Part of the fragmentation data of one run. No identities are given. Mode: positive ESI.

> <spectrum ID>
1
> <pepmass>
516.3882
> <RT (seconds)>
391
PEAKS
104.1062 ... 35.3
132.1026 ... 21.8
133.1062 ... 7.0
140.0703 ... 10.2
188.0626 ... 6.8
290.0461 ... 7.6
317.2129 ... 7.5
370.1844 ... 7.8
453.2473 ... 7.0
516.3870 ... 100.0

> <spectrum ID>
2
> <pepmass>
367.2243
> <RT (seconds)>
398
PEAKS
105.0689 ... 50.0
109.0996 ... 46.0
117.0686 ... 53.3
119.0839 ... 100.0
122.0934 ... 44.0
131.0880 ... 73.3
240.1684 ... 45.3
321.3315 ... 49.3
348.2608 ... 60.0
350.3409 ... 57.3

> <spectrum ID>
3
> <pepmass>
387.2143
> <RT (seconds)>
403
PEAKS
115.0764 ... 14.3
173.0923 ... 15.8
251.0964 ... 13.9
271.1290 ... 19.1
272.1573 ... 17.8
283.8970 ... 13.7
299.1252 ... 100.0
300.1339 ... 25.5
324.3240 ... 50.7
325.3305 ... 26.8

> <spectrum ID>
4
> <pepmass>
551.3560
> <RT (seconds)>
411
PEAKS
107.9674 ... 20.6
125.0021 ... 20.3
184.0731 ... 63.0
195.0616 ... 23.4
205.0138 ... 19.0
248.1786 ... 19.9
250.0034 ... 18.7
489.2854 ... 22.2
549.3773 ... 19.0
551.3536 ... 100.0

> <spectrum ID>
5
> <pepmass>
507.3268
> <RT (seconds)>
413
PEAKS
155.0733 ... 8.4
209.0830 ... 12.1
223.1002 ... 8.5
277.1709 ... 8.0
303.1903 ... 8.8
365.1821 ... 9.6
373.0623 ... 11.8
446.2209 ... 10.1
464.3583 ... 9.8
507.3293 ... 100.0

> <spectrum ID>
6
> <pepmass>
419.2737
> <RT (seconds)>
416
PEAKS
145.1070 ... 14.3
149.0222 ... 11.9
171.0590 ... 11.9
179.0660 ... 12.1
184.0726 ... 13.3
262.0817 ... 12.9
289.1494 ... 13.1
295.1498 ... 13.8
306.9551 ... 13.8
419.2760 ... 100.0

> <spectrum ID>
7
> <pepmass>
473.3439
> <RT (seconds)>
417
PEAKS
193.1679 ... 16.5
221.1516 ... 19.1
282.1330 ... 18.1
301.1734 ... 17.2
328.7474 ... 24.9
354.0567 ... 18.1
360.2397 ... 18.1
391.2410 ... 22.3
434.0963 ... 22.3
473.3441 ... 100.0

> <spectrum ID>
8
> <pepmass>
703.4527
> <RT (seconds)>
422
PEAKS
265.1448 ... 13.3
327.1957 ... 36.3
331.1878 ... 15.7
360.2589 ... 17.2
399.2467 ... 100.0
400.2544 ... 41.9
401.2281 ... 29.1
402.2196 ... 15.3
523.7877 ... 14.5
528.7785 ... 13.3

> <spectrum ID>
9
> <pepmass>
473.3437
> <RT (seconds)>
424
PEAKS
105.0284 ... 12.9
107.9612 ... 13.8
135.0050 ... 14.3
178.0923 ... 13.8
179.0684 ... 13.1
247.1795 ... 15.4
319.1799 ... 13.5
375.2062 ... 15.2
434.2637 ... 15.9
473.3419 ... 100.0

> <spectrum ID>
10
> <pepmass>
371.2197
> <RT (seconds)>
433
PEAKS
105.0702 ... 14.1
107.0751 ... 9.6
124.0517 ... 9.7
128.0602 ... 14.3
131.0854 ... 12.4
149.0964 ... 10.0
183.1167 ... 14.1
245.1152 ... 100.0
246.1163 ... 22.9
330.2321 ... 16.4

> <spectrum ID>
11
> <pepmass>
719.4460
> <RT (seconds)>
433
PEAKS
121.0227 ... 5.4
164.0809 ... 7.8
184.0703 ... 7.9
245.1151 ... 100.0
246.1195 ... 14.5
353.2119 ... 8.2
369.2033 ... 5.8
371.2183 ... 62.8
372.1888 ... 11.1
372.2221 ... 14.3

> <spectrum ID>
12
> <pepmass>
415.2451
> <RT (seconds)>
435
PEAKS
121.1036 ... 14.8
123.1180 ... 18.1
155.0511 ... 19.3
177.0688 ... 21.1
247.1327 ... 16.3
287.1594 ... 19.0
311.1989 ... 17.2
316.8414 ... 15.7
327.1551 ... 100.0
341.1708 ... 16.3

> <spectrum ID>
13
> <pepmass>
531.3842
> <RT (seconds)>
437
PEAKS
106.0694 ... 4.0
253.1004 ... 4.2
258.0637 ... 4.4
305.1066 ... 4.6
326.0868 ... 4.2
335.1184 ... 3.9
393.3228 ... 4.1
418.1742 ... 4.2
529.3596 ... 4.1
531.3852 ... 100.0

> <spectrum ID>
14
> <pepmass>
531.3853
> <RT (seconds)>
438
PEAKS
121.0687 ... 10.4
173.0744 ... 6.5
175.0357 ... 7.2
184.1266 ... 6.4
235.0913 ... 6.7
328.9139 ... 7.2
335.1949 ... 7.5
351.1759 ... 7.0
361.2722 ... 7.9
531.3855 ... 100.0

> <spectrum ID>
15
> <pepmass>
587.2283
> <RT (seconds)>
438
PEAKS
107.9634 ... 15.4
284.9886 ... 19.3
353.2105 ... 21.4
355.2115 ... 16.9
371.1587 ... 18.1
407.1738 ... 16.0
485.3543 ... 14.8
511.1997 ... 40.5
529.3549 ... 20.5
587.2298 ... 100.0

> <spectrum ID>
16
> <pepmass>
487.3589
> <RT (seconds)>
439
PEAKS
177.0556 ... 4.6
177.1086 ... 4.8
227.1465 ... 4.6
281.1046 ... 4.6
353.2035 ... 11.4
367.1927 ... 18.5
368.2044 ... 6.3
379.6995 ... 4.8
385.2049 ... 4.8
487.3586 ... 100.0

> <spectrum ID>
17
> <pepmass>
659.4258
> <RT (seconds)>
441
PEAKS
244.0699 ... 11.0
266.1761 ... 10.8
327.1863 ... 11.0
329.2085 ... 31.8
334.2440 ... 11.8
353.2081 ... 100.0
354.2155 ... 16.7
359.2885 ... 11.2
367.2157 ... 15.1
403.2650 ... 13.0

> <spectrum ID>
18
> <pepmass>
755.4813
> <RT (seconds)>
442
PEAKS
197.0847 ... 15.5
231.2163 ... 17.8
244.9816 ... 16.5
258.1845 ... 16.7
332.9462 ... 17.5
353.2068 ... 100.0
354.2376 ... 23.4
399.2207 ... 24.0
419.3082 ... 21.9
465.3560 ... 16.7

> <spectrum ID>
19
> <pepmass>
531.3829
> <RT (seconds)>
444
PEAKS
124.0715 ... 27.4
165.0912 ... 16.3
173.0819 ... 16.5
282.9022 ... 14.5
307.0802 ... 14.5
329.2417 ... 13.2
332.9281 ... 14.0
356.8856 ... 14.2
479.1039 ... 12.4
531.3818 ... 100.0

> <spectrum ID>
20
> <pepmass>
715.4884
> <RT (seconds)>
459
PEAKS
355.2245 ... 100.0
356.2276 ... 31.9
357.2290 ... 10.3
379.2166 ... 23.0
380.2278 ... 32.5
381.2263 ... 6.0
383.2516 ... 18.4
384.2540 ... 13.3
387.2448 ... 9.6
387.9644 ... 6.0

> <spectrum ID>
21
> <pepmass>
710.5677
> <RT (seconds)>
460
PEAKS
262.9384 ... 5.6
355.2231 ... 100.0
356.2290 ... 27.2
357.2379 ... 8.6
377.3789 ... 7.1
378.3304 ... 24.8
379.2280 ... 37.4
379.3341 ... 24.4
380.2285 ... 8.4
380.3409 ... 11.6

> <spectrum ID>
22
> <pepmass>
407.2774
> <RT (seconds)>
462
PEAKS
119.0902 ... 7.5
129.0685 ... 6.1
203.1342 ... 7.6
207.0731 ... 6.3
281.1728 ... 12.7
295.1516 ... 11.8
298.3130 ... 6.3
335.0115 ... 6.8
405.3232 ... 6.4
407.2773 ... 100.0

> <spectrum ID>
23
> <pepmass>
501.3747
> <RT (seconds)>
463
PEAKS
167.0790 ... 6.9
173.0794 ... 5.6
207.1051 ... 7.1
276.1249 ... 7.3
387.3380 ... 7.4
403.2673 ... 6.1
403.3273 ... 5.7
406.2342 ... 6.0
475.8689 ... 5.7
501.3729 ... 100.0

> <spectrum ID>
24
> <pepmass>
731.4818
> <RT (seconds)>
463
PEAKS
121.0269 ... 13.6
184.0711 ... 20.5
221.1190 ... 13.8
264.1313 ... 13.8
273.1414 ... 26.0
274.1490 ... 15.2
355.2232 ... 100.0
356.2273 ... 20.2
368.2500 ... 13.3
382.2552 ... 19.8

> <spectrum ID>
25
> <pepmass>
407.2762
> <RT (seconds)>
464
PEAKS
102.0536 ... 10.8
109.1029 ... 14.2
119.0861 ... 11.5
169.0539 ... 12.0
281.1696 ... 18.6
295.1521 ... 46.3
296.1556 ... 11.2
319.1942 ... 10.7
389.2870 ... 11.4
407.2754 ... 100.0

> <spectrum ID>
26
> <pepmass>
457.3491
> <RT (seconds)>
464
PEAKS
121.1057 ... 5.8
124.9999 ... 5.4
159.1167 ... 5.8
194.9338 ... 6.7
296.1897 ... 5.8
313.2085 ... 6.5
333.1352 ... 5.5
455.2286 ... 6.5
455.3433 ... 9.4
457.3501 ... 100.0

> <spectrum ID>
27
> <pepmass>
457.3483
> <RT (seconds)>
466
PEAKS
120.0806 ... 6.8
137.0918 ... 7.5
313.2168 ... 9.3
325.1665 ... 7.1
399.2166 ... 6.7
411.2953 ... 5.5
413.1985 ... 6.7
415.2520 ... 7.4
455.3174 ... 6.3
457.3483 ... 100.0

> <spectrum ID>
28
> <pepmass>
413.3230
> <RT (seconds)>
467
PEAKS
121.0641 ... 8.0
129.0552 ... 8.3
145.0978 ... 7.0
150.1278 ... 11.8
171.1004 ... 9.9
191.1787 ... 7.9
217.1016 ... 16.4
222.1796 ... 7.8
244.0791 ... 9.0
413.3215 ... 100.0

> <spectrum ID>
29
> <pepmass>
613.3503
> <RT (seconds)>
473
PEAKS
121.0657 ... 39.5
125.0578 ... 35.9
133.1013 ... 35.6
149.0936 ... 47.3
157.1003 ... 37.0
211.1474 ... 46.5
263.1425 ... 35.6
325.1883 ... 42.3
553.3247 ... 100.0
554.3322 ... 40.1

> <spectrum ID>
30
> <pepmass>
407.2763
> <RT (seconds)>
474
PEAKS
105.0692 ... 19.0
121.0991 ... 19.5
127.1128 ... 34.3
169.0505 ... 16.8
175.1074 ... 17.5
178.1348 ... 17.3
281.1740 ... 100.0
295.1544 ... 18.3
361.2147 ... 16.8
407.2787 ... 75.0

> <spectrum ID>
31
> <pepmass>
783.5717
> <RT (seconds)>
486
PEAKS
139.0139 ... 12.5
385.2735 ... 26.7
403.2798 ... 100.0
404.2819 ... 37.8
405.2810 ... 18.2
406.1816 ... 15.1
407.2739 ... 11.7
417.8965 ... 12.5
519.2692 ... 14.3
771.6742 ... 12.5

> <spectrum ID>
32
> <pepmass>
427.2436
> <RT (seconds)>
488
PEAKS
91.0596 ... 17.6
137.0965 ... 33.6
167.1111 ... 38.3
177.0977 ... 23.4
189.0152 ... 19.0
315.1213 ... 100.0
316.1230 ... 28.1
333.0116 ... 19.0
341.1742 ... 17.6
367.1735 ... 19.3

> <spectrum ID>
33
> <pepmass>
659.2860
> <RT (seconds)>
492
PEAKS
163.1559 ... 17.9
316.9896 ... 16.1
351.2457 ... 16.4
359.2464 ... 19.1
361.1236 ... 15.5
383.2471 ... 24.3
431.3095 ... 19.1
460.7306 ... 18.5
578.7236 ... 19.4
659.2861 ... 100.0

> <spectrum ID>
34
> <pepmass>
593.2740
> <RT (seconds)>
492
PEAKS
163.1101 ... 10.7
184.0721 ... 12.6
205.0876 ... 13.9
307.1810 ... 12.6
313.1991 ... 10.3
320.2756 ... 12.2
491.3296 ... 10.7
519.2643 ... 11.1
531.4249 ... 13.2
593.2735 ... 100.0

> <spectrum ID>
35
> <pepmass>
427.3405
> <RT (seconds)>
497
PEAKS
124.0182 ... 20.1
159.0838 ... 20.7
174.0177 ... 19.4
180.0763 ... 19.1
197.0622 ... 20.7
261.1540 ... 20.7
285.1659 ... 19.1
389.0235 ... 23.0
395.0879 ... 21.4
427.3363 ... 100.0

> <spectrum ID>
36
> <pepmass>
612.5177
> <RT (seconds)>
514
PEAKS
111.0789 ... 16.9
129.9860 ... 19.1
158.9659 ... 20.3
200.9500 ... 15.1
239.2312 ... 16.9
297.2096 ... 40.6
423.2018 ... 15.4
550.7936 ... 15.1
610.3597 ... 15.4
612.5162 ... 100.0

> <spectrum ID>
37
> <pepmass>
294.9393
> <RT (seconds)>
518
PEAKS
109.1015 ... 8.5
112.1142 ... 10.0
155.0882 ... 9.7
178.9060 ... 7.9
221.1071 ... 8.0
237.1107 ... 7.6
250.1105 ... 11.8
256.2651 ... 100.0
257.2715 ... 19.2
277.1410 ... 7.9

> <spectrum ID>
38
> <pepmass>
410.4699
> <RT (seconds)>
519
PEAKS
153.0576 ... 8.3
169.0837 ... 7.8
184.0750 ... 14.8
186.2197 ... 8.7
187.2286 ... 8.1
208.1344 ... 9.8
241.2024 ... 7.5
334.8556 ... 10.1
349.2275 ... 8.1
410.4708 ... 100.0

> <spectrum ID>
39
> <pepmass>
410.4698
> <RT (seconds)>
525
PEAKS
123.0780 ... 16.9
128.1454 ... 19.7
140.9611 ... 16.6
140.9799 ... 19.7
150.1268 ... 38.7
154.9739 ... 15.6
185.0940 ... 20.0
270.3150 ... 15.6
408.9372 ... 17.2
410.4692 ... 100.0

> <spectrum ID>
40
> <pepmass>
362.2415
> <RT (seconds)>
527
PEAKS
123.1133 ... 16.9
149.0192 ... 18.0
155.0829 ... 14.2
156.9947 ... 15.7
159.9610 ... 16.3
179.0042 ... 14.2
182.9047 ... 13.9
184.0180 ... 16.3
214.8776 ... 18.6
362.2431 ... 100.0

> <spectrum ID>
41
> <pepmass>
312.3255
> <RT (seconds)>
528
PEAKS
123.0450 ... 12.2
161.1009 ... 18.2
203.0153 ... 6.6
240.2697 ... 13.7
254.1393 ... 10.4
310.1671 ... 10.7
310.3148 ... 21.8
312.3254 ... 100.0

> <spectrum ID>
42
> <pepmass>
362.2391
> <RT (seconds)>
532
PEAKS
119.0840 ... 16.5
121.1036 ... 17.7
149.0270 ... 12.1
158.9698 ... 25.0
163.0774 ... 9.5
179.1378 ... 11.4
203.0553 ... 16.5
226.9514 ... 19.9
230.0650 ... 17.2
362.2420 ... 100.0

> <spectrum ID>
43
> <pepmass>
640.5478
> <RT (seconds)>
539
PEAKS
111.0769 ... 11.7
155.1030 ... 10.5
195.1728 ... 23.4
245.0315 ... 10.7
252.8847 ... 10.2
267.2736 ... 18.6
297.2050 ... 33.5
363.1880 ... 10.9
638.5375 ... 16.0
640.5483 ... 100.0

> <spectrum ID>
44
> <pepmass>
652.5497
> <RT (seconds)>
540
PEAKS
110.1016 ... 18.3
123.0782 ... 16.9
189.1657 ... 19.4
226.9494 ... 29.5
243.9393 ... 18.5
309.1972 ... 16.9
311.9258 ... 16.3
322.8633 ... 21.4
462.9423 ... 16.9
652.5499 ... 100.0

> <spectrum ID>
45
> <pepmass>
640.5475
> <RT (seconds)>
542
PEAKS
140.9591 ... 6.3
177.1615 ... 10.9
195.1813 ... 6.7
200.9504 ... 7.3
243.9395 ... 6.7
248.1318 ... 6.3
249.1600 ... 9.8
297.2071 ... 9.5
638.5155 ... 6.4
640.5490 ... 100.0

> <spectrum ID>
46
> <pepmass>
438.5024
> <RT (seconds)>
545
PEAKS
167.1074 ... 7.7
186.2225 ... 13.3
294.6916 ... 10.7
305.1584 ... 8.8
316.1829 ... 12.4
337.2307 ... 9.2
347.1816 ... 11.8
351.2129 ... 11.5
436.2719 ... 8.1
438.5023 ... 100.0

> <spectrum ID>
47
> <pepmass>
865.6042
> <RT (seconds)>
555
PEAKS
226.9553 ... 10.8
393.2954 ... 66.9
394.2993 ... 23.6
395.2932 ... 6.8
408.2520 ... 7.0
451.2496 ... 7.5
495.1262 ... 7.4
495.3000 ... 100.0
496.3022 ... 23.3
497.3000 ... 10.0

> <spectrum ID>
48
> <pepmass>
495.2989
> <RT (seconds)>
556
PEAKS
158.9682 ... 12.7
237.1091 ... 12.7
246.8792 ... 11.0
277.1774 ... 12.5
305.1303 ... 15.2
353.1621 ... 12.0
363.7761 ... 11.7
388.2666 ... 12.7
391.2605 ... 11.5
495.2999 ... 100.0

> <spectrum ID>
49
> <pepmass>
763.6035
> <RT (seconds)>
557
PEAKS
124.9977 ... 4.7
184.0738 ... 39.3
216.9203 ... 3.8
336.9491 ... 6.8
393.2970 ... 100.0
394.3001 ... 28.8
395.3007 ... 9.5
420.8934 ... 4.1
438.5048 ... 4.3
504.9572 ... 3.9

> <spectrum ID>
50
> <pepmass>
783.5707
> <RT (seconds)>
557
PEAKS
184.0746 ... 45.4
192.9189 ... 14.3
393.2964 ... 100.0
394.3052 ... 23.5
395.3090 ... 19.0
396.3075 ... 15.3
410.2912 ... 16.8
413.2610 ... 68.7
414.2685 ... 33.1
514.8908 ... 14.6

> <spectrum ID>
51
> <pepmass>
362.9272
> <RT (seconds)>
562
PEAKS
100.9326 ... 39.6
104.9671 ... 55.2
123.0824 ... 43.8
158.9655 ... 100.0
177.1240 ... 52.1
226.9538 ... 40.6
229.0845 ... 61.5
251.0425 ... 50.0
361.2454 ... 79.2
361.2860 ... 52.1

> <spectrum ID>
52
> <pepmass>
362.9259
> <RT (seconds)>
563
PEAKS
137.0567 ... 26.3
147.1135 ... 23.7
158.9659 ... 100.0
168.1401 ... 29.4
179.1390 ... 58.2
226.9539 ... 23.2
261.2471 ... 27.8
333.2360 ... 36.1
361.2423 ... 46.9
361.3329 ... 23.7

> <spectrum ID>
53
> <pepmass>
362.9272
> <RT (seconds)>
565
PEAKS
107.9653 ... 52.8
123.0782 ... 60.4
135.0790 ... 68.8
137.0998 ... 100.0
147.1596 ... 62.2
149.0973 ... 54.7
161.1540 ... 59.4
201.0240 ... 56.6
243.0604 ... 50.0
308.2321 ... 66.0

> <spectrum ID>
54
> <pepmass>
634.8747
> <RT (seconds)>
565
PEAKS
158.9633 ... 44.6
226.9509 ... 100.0
263.1230 ... 15.8
263.1617 ... 15.5
268.1114 ... 18.9
280.8932 ... 20.1
295.9396 ... 18.0
308.9033 ... 15.8
362.9365 ... 21.7
378.9199 ... 16.1

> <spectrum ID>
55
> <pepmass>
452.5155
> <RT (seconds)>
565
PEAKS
161.1338 ... 11.9
182.1521 ... 11.5
254.9078 ... 11.7
266.2571 ... 12.9
298.1416 ... 10.9
337.2633 ... 10.9
365.1819 ... 10.9
413.2594 ... 10.9
435.3284 ... 13.4
452.5189 ... 100.0

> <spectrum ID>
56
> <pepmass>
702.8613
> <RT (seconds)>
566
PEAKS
113.0594 ... 21.2
175.0432 ... 20.9
199.1520 ... 19.8
226.9526 ... 100.0
273.9003 ... 15.8
292.2468 ... 16.7
294.9411 ... 28.0
387.3181 ... 16.4
416.1855 ... 16.4
579.7634 ... 15.5

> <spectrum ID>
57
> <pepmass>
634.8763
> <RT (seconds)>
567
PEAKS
158.9665 ... 14.8
175.9555 ... 11.6
226.9526 ... 100.0
264.1246 ... 11.2
279.1988 ... 16.1
298.0350 ... 14.8
356.2993 ... 12.3
405.3358 ... 12.0
544.8132 ... 11.2
632.5020 ... 15.2

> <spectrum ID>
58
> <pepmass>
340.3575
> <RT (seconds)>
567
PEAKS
130.1267 ... 15.3
235.2708 ... 4.6
235.9918 ... 6.9
268.2905 ... 16.7
279.1888 ... 11.8
296.1655 ... 15.3
298.3236 ... 10.1
340.3586 ... 100.0

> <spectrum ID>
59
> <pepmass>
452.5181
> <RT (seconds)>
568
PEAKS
186.2223 ... 14.4
190.9228 ... 16.6
228.2722 ... 13.8
242.2821 ... 24.3
301.1310 ... 13.0
340.2484 ... 12.7
383.1385 ... 17.4
393.2310 ... 13.8
413.2654 ... 14.1
452.5187 ... 100.0

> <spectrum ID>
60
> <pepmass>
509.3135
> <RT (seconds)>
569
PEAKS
123.0339 ... 14.6
158.9709 ... 16.7
202.8962 ... 12.4
235.1395 ... 12.4
249.1167 ... 13.8
360.2543 ... 13.1
461.1708 ... 13.8
507.2491 ... 15.1
507.3307 ... 13.6
509.3158 ... 100.0

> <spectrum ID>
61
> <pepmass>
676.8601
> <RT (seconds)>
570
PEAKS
200.9527 ... 100.0
226.9540 ... 29.3
269.9492 ... 21.8
281.1744 ... 17.7
328.9422 ... 17.7
336.9293 ... 42.6
365.0565 ... 18.9
514.8483 ... 18.6
617.4462 ... 17.7
653.8191 ... 18.9

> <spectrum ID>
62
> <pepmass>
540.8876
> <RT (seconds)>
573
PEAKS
173.0820 ... 20.5
179.0657 ... 17.4
200.9522 ... 100.0
239.1021 ... 23.3
265.8741 ... 20.8
270.8884 ... 18.4
314.1441 ... 16.0
358.1839 ... 20.8
538.5909 ... 17.0
539.3320 ... 16.7

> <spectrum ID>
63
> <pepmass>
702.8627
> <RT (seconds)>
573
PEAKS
158.9650 ... 24.6
185.0781 ... 14.2
206.8931 ... 13.7
226.9528 ... 100.0
227.9567 ... 14.4
397.9455 ... 12.6
438.8943 ... 12.4
499.8498 ... 13.7
519.3058 ... 13.7
656.7075 ... 12.0

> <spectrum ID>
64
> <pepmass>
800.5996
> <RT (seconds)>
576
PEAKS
158.9650 ... 27.2
184.0734 ... 28.4
226.9554 ... 21.6
294.9431 ... 16.4
446.9234 ... 16.1
447.9295 ... 16.1
508.8602 ... 17.2
523.2864 ... 15.8
575.8317 ... 16.4
800.6041 ... 100.0

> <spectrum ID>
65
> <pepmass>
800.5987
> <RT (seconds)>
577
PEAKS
104.1105 ... 23.9
270.9995 ... 16.9
311.9279 ... 16.9
321.1702 ... 19.8
441.2956 ... 30.3
442.3167 ... 28.0
447.3519 ... 24.5
463.8971 ... 22.2
482.3368 ... 17.8
800.6007 ... 100.0

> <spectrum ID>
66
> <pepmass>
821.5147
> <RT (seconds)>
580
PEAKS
158.9678 ... 15.1
226.9538 ... 28.7
243.9467 ... 13.8
328.9141 ... 16.7
336.9353 ... 14.6
403.2122 ... 14.4
614.4248 ... 14.6
763.5161 ... 32.4
764.5222 ... 16.2
821.5184 ... 100.0

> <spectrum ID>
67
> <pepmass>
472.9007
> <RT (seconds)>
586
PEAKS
171.0065 ... 25.3
200.9523 ... 100.0
298.9288 ... 23.4
331.1907 ... 21.4
381.8073 ... 22.2
403.2827 ... 23.4
403.3706 ... 19.8
428.9652 ... 20.6
430.3265 ... 21.4
471.3143 ... 30.0

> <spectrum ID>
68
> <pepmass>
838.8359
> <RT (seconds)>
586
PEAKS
158.9648 ... 25.1
226.9542 ... 100.0
294.9350 ... 29.9
295.9530 ... 16.5
362.9249 ... 19.8
430.9127 ... 30.2
432.9258 ... 29.9
566.9119 ... 16.8
615.8541 ... 16.8
774.5487 ... 25.4

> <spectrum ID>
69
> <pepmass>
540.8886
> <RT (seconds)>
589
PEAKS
137.0007 ... 13.7
158.9629 ... 24.0
200.9528 ... 100.0
201.9566 ... 16.7
226.9521 ... 27.4
243.1249 ... 13.0
501.2777 ... 14.6
501.3668 ... 11.9
539.2520 ... 12.6
539.3536 ... 13.5

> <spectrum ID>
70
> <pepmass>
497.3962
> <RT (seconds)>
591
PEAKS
90.9741 ... 6.9
158.9641 ... 60.6
158.9885 ... 6.6
176.9811 ... 7.4
226.9510 ... 10.5
230.9319 ... 6.7
252.8781 ... 6.7
495.2946 ... 7.9
495.3800 ... 8.9
497.3956 ... 100.0

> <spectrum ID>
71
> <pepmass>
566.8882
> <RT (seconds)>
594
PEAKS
90.9781 ... 9.3
158.9646 ... 32.8
173.0822 ... 8.1
226.9531 ... 100.0
227.9522 ... 8.3
292.9350 ... 11.1
298.9123 ... 8.5
305.1760 ... 8.3
498.9120 ... 8.9
565.3235 ... 8.3

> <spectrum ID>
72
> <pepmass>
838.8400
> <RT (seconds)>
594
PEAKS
226.9505 ... 100.0
294.9381 ... 30.6
356.8786 ... 14.1
362.9306 ... 21.4
430.9165 ... 47.8
431.9102 ... 17.2
498.8365 ... 14.5
686.8195 ... 13.7
836.6943 ... 15.0
837.0916 ... 15.4

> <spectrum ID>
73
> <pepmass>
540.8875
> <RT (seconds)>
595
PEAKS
129.9901 ... 19.9
132.9665 ... 15.4
135.0040 ... 16.7
179.1033 ... 19.2
200.9539 ... 100.0
247.9188 ... 15.1
270.9740 ... 19.9
385.2223 ... 24.7
421.2930 ... 17.6
539.3181 ... 17.9

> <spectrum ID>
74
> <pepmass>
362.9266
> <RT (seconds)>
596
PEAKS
90.9778 ... 34.0
124.0851 ... 30.6
140.9592 ... 28.2
150.1273 ... 35.9
158.9669 ... 100.0
226.9548 ... 66.0
232.0619 ... 28.2
242.0597 ... 35.4
271.0887 ... 29.1
361.2607 ... 28.6

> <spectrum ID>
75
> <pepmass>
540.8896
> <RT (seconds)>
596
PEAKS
109.1038 ... 15.9
174.9567 ... 15.3
200.9534 ... 100.0
206.9220 ... 18.1
219.1380 ... 17.6
279.1129 ... 17.0
333.2374 ... 14.7
335.2167 ... 16.1
337.0069 ... 19.3
471.7670 ... 15.3

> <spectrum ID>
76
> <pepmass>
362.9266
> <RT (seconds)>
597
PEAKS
90.9766 ... 93.5
158.9650 ... 100.0
165.1271 ... 42.3
180.0418 ... 45.5
226.9498 ... 50.4
231.0592 ... 47.2
249.1547 ... 46.3
268.2973 ... 53.7
290.2195 ... 46.3
361.2505 ... 49.6

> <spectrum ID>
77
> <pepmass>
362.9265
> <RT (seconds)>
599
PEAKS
90.9771 ... 19.6
131.0844 ... 20.8
135.0028 ... 20.0
144.9277 ... 20.0
158.9648 ... 100.0
180.1406 ... 20.0
218.1225 ... 21.5
226.9475 ... 22.3
238.0386 ... 24.9
248.1317 ... 20.8

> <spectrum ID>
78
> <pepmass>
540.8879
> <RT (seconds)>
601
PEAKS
158.9686 ... 13.3
200.9519 ... 62.6
265.9598 ... 12.9
280.8907 ... 12.2
336.9247 ... 100.0
337.9341 ... 14.1
369.1937 ... 12.4
404.9193 ... 12.4
428.8214 ... 18.8
429.9183 ... 12.9

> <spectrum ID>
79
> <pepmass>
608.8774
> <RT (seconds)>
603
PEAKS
158.9682 ... 14.8
164.0853 ... 13.4
200.9526 ... 100.0
226.9504 ... 23.1
236.1081 ... 15.0
332.2386 ... 17.0
334.9867 ... 20.0
336.9278 ... 18.3
375.1331 ... 12.8
567.4476 ... 13.0

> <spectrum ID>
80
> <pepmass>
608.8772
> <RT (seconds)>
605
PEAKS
135.0009 ... 21.6
179.0680 ... 12.8
200.9526 ... 100.0
226.9520 ... 37.1
227.9562 ... 15.0
270.9749 ... 12.4
377.3209 ... 12.4
379.2524 ... 13.5
446.8086 ... 12.4
587.8889 ... 15.0

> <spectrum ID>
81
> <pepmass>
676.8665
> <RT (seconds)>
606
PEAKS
107.9630 ... 22.0
129.9908 ... 19.0
135.0047 ... 21.3
200.9529 ... 100.0
226.9511 ... 52.7
271.0221 ... 20.7
333.1926 ... 23.3
336.9268 ... 75.0
411.1616 ... 20.0
517.1210 ... 26.0

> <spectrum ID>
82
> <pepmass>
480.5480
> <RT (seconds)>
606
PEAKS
142.9576 ... 12.9
158.9582 ... 16.5
191.0352 ... 12.6
275.1297 ... 14.8
279.1683 ... 14.6
327.1644 ... 13.8
371.1687 ... 14.1
478.3366 ... 13.1
478.5340 ... 14.1
480.5462 ... 100.0

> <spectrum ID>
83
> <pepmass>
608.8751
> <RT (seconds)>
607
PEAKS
107.9649 ... 15.8
158.9624 ... 42.5
200.9524 ... 100.0
226.9501 ... 30.6
268.9377 ... 22.0
276.9280 ... 14.0
336.9291 ... 25.4
337.0465 ... 14.5
337.1635 ... 14.8
353.1945 ... 13.0

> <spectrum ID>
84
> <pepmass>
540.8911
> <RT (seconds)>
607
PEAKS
112.1193 ... 14.6
129.9856 ... 15.1
135.0028 ... 24.9
198.9800 ... 15.6
200.9540 ... 100.0
201.9556 ... 14.6
265.9622 ... 14.6
267.0557 ... 15.1
323.2306 ... 18.2
538.8264 ... 16.9

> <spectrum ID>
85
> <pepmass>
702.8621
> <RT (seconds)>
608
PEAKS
158.9642 ... 14.1
226.9520 ... 100.0
249.1860 ... 11.0
294.9356 ... 30.1
296.0081 ... 14.3
317.2133 ... 11.8
362.9257 ... 28.1
403.2831 ... 11.8
516.8868 ... 11.4
589.4160 ... 12.2

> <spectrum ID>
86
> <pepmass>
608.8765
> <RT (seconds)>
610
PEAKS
132.9875 ... 11.9
158.9653 ... 19.3
200.9546 ... 100.0
201.9515 ... 13.3
203.0334 ... 12.1
226.9529 ... 20.1
265.9727 ... 12.1
272.9867 ... 12.3
336.9245 ... 17.4
359.9390 ... 12.9

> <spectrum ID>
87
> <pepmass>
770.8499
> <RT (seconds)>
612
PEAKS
158.9662 ... 38.5
184.0726 ... 27.9
226.9520 ... 100.0
227.9563 ... 11.3
335.2191 ... 11.3
362.9282 ... 46.2
430.9105 ... 29.0
431.9128 ... 19.5
701.6038 ... 10.9
767.5410 ... 11.5

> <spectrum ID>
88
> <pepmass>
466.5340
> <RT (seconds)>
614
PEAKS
107.9628 ... 7.3
158.9604 ... 14.6
175.9521 ... 9.7
226.9053 ... 7.7
226.9503 ... 7.2
237.1449 ... 7.9
255.0879 ... 8.6
293.1309 ... 7.3
307.1801 ... 8.6
466.5322 ... 100.0

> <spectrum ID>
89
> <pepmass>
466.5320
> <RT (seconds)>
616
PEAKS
158.9633 ... 7.7
205.0391 ... 8.8
211.0903 ... 9.8
216.2655 ... 10.0
242.2840 ... 9.7
246.0196 ... 9.1
294.9506 ... 10.1
400.2150 ... 10.1
425.1771 ... 9.2
466.5325 ... 100.0

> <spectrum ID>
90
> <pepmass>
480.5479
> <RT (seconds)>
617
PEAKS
138.0980 ... 7.9
139.0328 ... 9.0
159.9688 ... 8.4
185.0185 ... 8.1
193.0821 ... 8.7
245.1062 ... 8.7
275.0609 ... 7.8
305.1338 ... 8.7
352.8293 ... 8.6
480.5487 ... 100.0

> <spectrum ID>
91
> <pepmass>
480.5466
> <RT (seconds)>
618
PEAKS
167.1767 ... 8.1
235.1305 ... 7.3
242.2884 ... 8.6
285.0317 ... 8.2
301.1352 ... 6.6
309.1307 ... 7.8
347.2813 ... 6.8
411.1866 ... 7.8
462.2873 ... 6.7
480.5523 ... 100.0

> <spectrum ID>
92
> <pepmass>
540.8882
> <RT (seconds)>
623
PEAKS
132.9866 ... 15.2
200.9518 ... 100.0
226.9484 ... 31.0
255.1582 ... 13.0
271.1531 ... 12.2
275.1031 ... 10.5
321.2696 ... 11.7
336.9302 ... 22.2
388.8580 ... 10.9
538.5933 ... 13.2

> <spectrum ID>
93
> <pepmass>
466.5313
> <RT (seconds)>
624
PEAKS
129.9892 ... 10.6
135.0073 ... 11.2
158.9643 ... 12.6
167.0094 ... 15.1
192.9217 ... 11.2
249.1451 ... 11.7
276.1115 ... 11.9
449.2441 ... 11.0
464.3090 ... 15.1
466.5321 ... 100.0

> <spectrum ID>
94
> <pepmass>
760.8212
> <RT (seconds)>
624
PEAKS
216.9216 ... 27.2
226.9499 ... 100.0
336.9309 ... 22.0
360.9310 ... 19.6
362.9286 ... 19.3
379.9122 ... 23.9
393.3069 ... 18.7
404.9160 ... 19.0
421.8993 ... 21.7
559.4449 ... 20.2

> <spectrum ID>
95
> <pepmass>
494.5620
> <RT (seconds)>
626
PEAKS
150.1274 ... 15.8
185.8917 ... 11.2
201.8664 ... 12.4
230.9335 ... 13.7
242.2844 ... 19.4
266.9956 ... 11.2
319.1950 ... 12.0
335.2498 ... 13.1
409.2691 ... 11.8
494.5641 ... 100.0

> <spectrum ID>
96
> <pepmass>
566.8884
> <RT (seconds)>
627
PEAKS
90.9721 ... 12.4
119.0859 ... 11.6
158.9639 ... 47.4
208.9157 ... 10.9
218.9252 ... 9.8
226.9519 ... 100.0
297.1420 ... 10.0
455.2405 ... 10.2
504.4824 ... 9.1
565.3246 ... 11.6

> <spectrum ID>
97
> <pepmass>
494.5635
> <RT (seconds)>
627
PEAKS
95.0855 ... 10.4
107.9672 ... 12.6
158.9632 ... 11.2
203.0321 ... 14.0
242.3004 ... 10.4
288.1915 ... 10.4
301.1037 ... 8.5
310.1773 ... 9.9
492.5441 ... 9.4
494.5670 ... 100.0

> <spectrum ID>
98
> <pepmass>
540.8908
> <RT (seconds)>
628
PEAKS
135.0009 ... 21.4
167.0834 ... 14.4
173.0708 ... 15.7
200.9508 ... 100.0
226.9569 ... 19.3
252.2195 ... 15.0
376.2540 ... 13.9
468.3557 ... 16.0
486.3604 ... 13.7
510.3449 ... 13.4

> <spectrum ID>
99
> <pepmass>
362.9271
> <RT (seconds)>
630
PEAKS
90.9773 ... 78.9
107.0862 ... 35.3
137.0943 ... 39.1
145.1027 ... 39.8
158.9659 ... 100.0
179.1458 ... 40.6
193.1624 ... 43.6
226.9668 ... 41.4
230.0550 ... 81.2
232.0641 ... 39.1

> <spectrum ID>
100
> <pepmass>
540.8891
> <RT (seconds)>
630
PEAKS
132.9862 ... 10.6
175.1461 ... 10.6
200.9525 ... 100.0
226.9560 ... 10.9
259.1706 ... 11.5
295.1460 ... 10.9
354.2027 ... 11.3
364.0724 ... 11.3
371.3422 ... 11.1
454.2569 ... 10.6

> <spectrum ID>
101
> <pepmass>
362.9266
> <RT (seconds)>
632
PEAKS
90.9822 ... 35.2
123.1160 ... 27.1
136.9710 ... 28.1
150.1286 ... 27.1
158.9660 ... 100.0
226.9552 ... 26.1
232.0529 ... 49.3
241.1627 ... 24.1
242.0536 ... 25.1
361.2434 ... 28.1

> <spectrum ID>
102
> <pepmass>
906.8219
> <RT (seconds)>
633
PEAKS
158.9672 ... 26.8
226.9528 ... 31.9
294.9467 ... 24.0
296.9443 ... 20.8
362.9298 ... 58.7
430.9161 ... 100.0
437.8743 ... 19.6
498.9015 ... 42.9
566.8887 ... 20.8
635.9402 ... 25.9

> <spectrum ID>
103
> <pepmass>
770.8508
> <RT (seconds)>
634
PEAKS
226.8203 ... 17.7
226.9541 ... 100.0
294.9394 ... 17.7
342.8613 ... 14.4
362.9238 ... 29.8
364.8678 ... 14.6
396.9988 ... 13.9
403.2807 ... 13.7
410.2768 ... 15.0
430.9090 ... 30.1

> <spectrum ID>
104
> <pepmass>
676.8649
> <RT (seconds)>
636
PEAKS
172.1221 ... 9.3
197.9655 ... 10.0
200.9508 ... 100.0
226.9498 ... 12.6
270.9808 ... 10.0
294.9322 ... 11.4
336.9250 ... 24.8
364.9189 ... 11.7
546.8443 ... 9.8
674.5844 ... 10.2

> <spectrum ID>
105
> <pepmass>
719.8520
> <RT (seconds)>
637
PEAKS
135.0071 ... 21.3
158.9639 ... 54.6
226.9504 ... 100.0
242.9260 ... 33.7
294.9464 ... 41.2
311.9435 ... 20.3
329.8807 ... 20.3
336.9277 ... 23.4
530.8571 ... 18.6
556.8019 ... 26.1

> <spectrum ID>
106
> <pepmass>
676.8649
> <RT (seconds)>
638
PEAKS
200.9517 ... 100.0
250.9106 ... 14.9
265.9643 ... 17.0
268.9381 ... 15.3
294.9386 ... 12.0
336.9303 ... 41.1
362.9265 ... 13.2
379.8970 ... 12.0
404.9996 ... 12.0
616.5465 ... 14.7

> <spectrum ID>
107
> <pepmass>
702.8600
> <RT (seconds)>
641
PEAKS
158.9677 ... 15.1
226.9516 ... 100.0
228.9589 ... 8.4
294.9410 ... 19.7
296.9428 ... 9.6
362.9323 ... 29.0
371.2431 ... 9.3
388.1812 ... 8.8
404.9242 ... 8.7
431.0630 ... 9.3

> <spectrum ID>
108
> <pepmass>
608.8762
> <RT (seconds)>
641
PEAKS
109.1017 ... 14.9
134.9993 ... 15.2
200.9537 ... 100.0
201.9579 ... 17.7
226.9540 ... 34.7
268.9566 ... 17.0
270.9774 ... 20.8
311.9405 ... 14.4
336.9278 ... 28.6
362.9332 ... 16.7

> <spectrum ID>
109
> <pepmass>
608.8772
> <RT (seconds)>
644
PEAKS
135.0020 ... 15.8
158.9605 ... 26.5
200.9520 ... 100.0
243.9409 ... 14.1
269.8730 ... 14.3
270.9810 ... 14.1
280.8831 ... 14.6
336.9308 ... 14.8
395.2095 ... 13.8
395.2887 ... 14.1

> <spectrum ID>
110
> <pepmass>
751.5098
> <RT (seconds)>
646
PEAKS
158.9638 ... 17.5
208.0424 ... 17.2
226.9501 ... 21.2
243.9440 ... 18.4
349.1998 ... 100.0
350.2018 ... 24.9
403.2900 ... 46.3
446.8976 ... 19.5
515.4757 ... 17.5
749.5385 ... 24.3

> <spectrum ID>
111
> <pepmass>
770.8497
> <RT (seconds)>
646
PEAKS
158.9651 ... 29.0
226.9526 ... 100.0
239.9557 ... 20.3
261.1001 ... 18.4
294.9424 ... 28.4
362.9267 ... 66.8
430.9154 ... 29.0
431.9186 ... 22.8
498.9087 ... 31.5
598.8618 ... 20.6

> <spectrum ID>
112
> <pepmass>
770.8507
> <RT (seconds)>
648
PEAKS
158.9670 ... 18.3
218.9107 ... 13.4
226.9507 ... 100.0
294.9409 ... 47.8
362.9279 ... 45.9
386.8638 ... 11.8
413.2539 ... 10.8
430.9160 ... 42.9
498.8993 ... 18.5
498.9377 ... 13.2

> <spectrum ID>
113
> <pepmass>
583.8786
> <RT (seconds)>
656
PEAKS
107.9689 ... 16.2
158.9670 ... 50.5
164.0782 ... 16.8
175.0334 ... 17.4
216.9257 ... 18.1
226.9529 ... 100.0
243.9418 ... 40.8
247.1460 ... 16.2
294.9385 ... 26.2
381.1678 ... 17.1

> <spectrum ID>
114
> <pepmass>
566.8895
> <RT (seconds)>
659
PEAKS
123.0362 ... 13.5
158.9643 ... 85.9
223.0942 ... 11.2
226.9515 ... 100.0
227.9639 ... 11.6
229.0035 ... 12.9
284.9343 ... 13.5
294.9479 ... 17.3
362.9301 ... 18.6
563.8643 ... 11.4

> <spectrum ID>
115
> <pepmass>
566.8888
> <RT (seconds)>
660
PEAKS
90.9778 ... 7.4
135.0071 ... 8.1
158.9644 ... 72.0
177.0525 ... 7.4
224.9436 ... 9.8
226.9522 ... 100.0
227.9503 ... 13.8
231.0587 ... 7.4
310.9314 ... 7.7
393.1872 ... 8.4

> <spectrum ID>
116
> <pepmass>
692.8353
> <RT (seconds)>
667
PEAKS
87.9551 ... 24.7
158.9603 ... 22.0
200.9541 ... 70.3
216.9247 ... 29.4
218.9274 ... 29.1
226.9519 ... 100.0
291.1126 ... 21.6
294.9371 ... 21.3
298.0017 ... 22.3
422.8965 ... 33.8

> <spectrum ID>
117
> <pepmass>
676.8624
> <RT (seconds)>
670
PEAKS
158.9633 ... 18.9
200.9522 ... 100.0
226.9490 ... 45.3
336.9263 ... 84.7
337.9273 ... 24.8
338.9534 ... 18.9
362.9258 ... 18.6
404.9171 ... 52.8
472.9004 ... 19.2
540.9060 ... 18.6

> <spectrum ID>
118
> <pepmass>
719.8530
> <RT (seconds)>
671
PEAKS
135.0002 ... 15.8
158.9645 ... 21.8
159.9711 ... 15.8
226.9505 ... 100.0
243.9434 ... 22.5
310.9261 ... 15.4
362.9199 ... 19.2
378.9062 ... 15.6
393.2938 ... 15.4
446.8996 ... 15.4

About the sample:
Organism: Acropora yongei
MS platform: maXis
This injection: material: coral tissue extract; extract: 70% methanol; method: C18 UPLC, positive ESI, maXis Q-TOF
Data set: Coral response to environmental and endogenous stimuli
